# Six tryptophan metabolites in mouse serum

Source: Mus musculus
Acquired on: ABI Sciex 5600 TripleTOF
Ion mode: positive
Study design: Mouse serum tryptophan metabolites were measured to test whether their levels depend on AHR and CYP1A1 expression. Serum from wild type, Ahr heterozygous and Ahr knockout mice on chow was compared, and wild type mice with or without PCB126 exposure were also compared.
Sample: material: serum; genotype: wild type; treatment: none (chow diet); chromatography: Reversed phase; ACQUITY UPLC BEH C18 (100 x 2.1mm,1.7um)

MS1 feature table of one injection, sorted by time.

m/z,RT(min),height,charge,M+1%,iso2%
608.3907,16.62,1.6e3,-,-,-
738.5022,16.62,1.4e3,-,-,-
702.4708,16.62,1.2e3,-,-,-
931.5688,16.62,7.2e2,-,-,-
866.5797,16.62,6.3e2,-,-,-
851.5930,16.62,5.6e2,-,-,-
899.6903,16.66,6.8e2,-,-,-
250.1774,16.66,6.3e2,-,-,-
842.5802,16.66,5.4e2,-,-,-
814.5552,16.71,1.9e3,-,-,-
729.5870,16.71,1.1e3,-,-,-
575.4112,16.71,9.5e2,-,-,-
821.5414,16.71,9.4e2,-,-,-
717.5880,16.75,1.8e3,-,-,-
827.5451,16.75,1.7e3,-,-,-
803.6022,16.75,1.4e3,-,-,-
734.5574,16.75,1.3e3,-,-,-
777.5203,16.75,1.2e3,-,-,-
788.5526,16.75,1.1e3,-,-,-
721.5846,16.75,1.1e3,-,-,-
826.5917,16.75,1.1e3,-,-,-
827.6042,16.75,1.0e3,-,-,-
544.3390,16.75,8.7e2,-,-,-
897.5672,16.75,8.6e2,-,-,-
663.4524,16.75,8.3e2,-,-,-
896.5607,16.75,7.7e2,-,-,-
863.5607,16.75,6.4e2,-,-,-
405.7390,16.75,6.1e2,-,-,-
888.5607,16.75,4.9e2,-,-,-
743.5807,16.79,2.2e3,-,-,-
809.5026,16.79,2.1e3,-,-,-
819.5877,16.79,1.7e3,-,-,-
336.3254,16.79,1.4e3,-,-,-
482.4029,16.79,1.3e3,-,-,-
326.3055,16.79,1.3e3,-,-,-
509.3845,16.79,1.1e3,-,-,-
810.5195,16.79,1.1e3,-,-,-
686.4423,16.79,9.9e2,-,-,-
789.5281,16.79,9.7e2,-,-,-
820.5446,16.79,9.1e2,-,-,-
